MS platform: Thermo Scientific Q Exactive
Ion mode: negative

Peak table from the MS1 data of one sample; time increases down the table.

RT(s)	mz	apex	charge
964	160.061	1.7e5	-
964	92.011	1.7e5	-
964	122.025	1.5e5	-
964	234.098	1.4e5	-
964	111.056	1.3e5	-
964	346.260	1.1e5	-
964	206.067	1.1e5	-
964	243.098	8.8e4	-
964	178.072	8.4e4	-
964	76.012	8.0e4	-
964	183.077	6.0e4	-
964	152.083	5.9e4	-
964	120.041	5.8e4	-
964	121.041	5.5e4	-
964	189.088	5.0e4	-
964	75.029	4.9e4	-
964	225.098	4.7e4	-
964	118.993	4.2e5	1
965	224.165	9.3e4	-
965	130.040	6.5e4	-
966	97.000	1.5e5	-
967	96.939	1.6e5	-
967	356.861	7.6e4	-
968	154.940	5.3e4	-
968	118.993	3.1e5	-
970	169.098	1.0e5	-
971	118.993	4.0e5	-
974	119.077	4.1e5	-
974	97.000	1.4e5	-
975	122.025	1.2e5	-
977	119.077	2.4e5	-
978	96.939	1.5e5	-
978	154.939	6.0e4	-
979	119.076	2.9e5	-
979	220.082	1.0e5	-
979	169.098	9.2e4	-
979	346.260	6.3e4	-
981	97.000	1.5e5	-
982	122.025	1.2e5	-
982	94.991	5.7e4	-
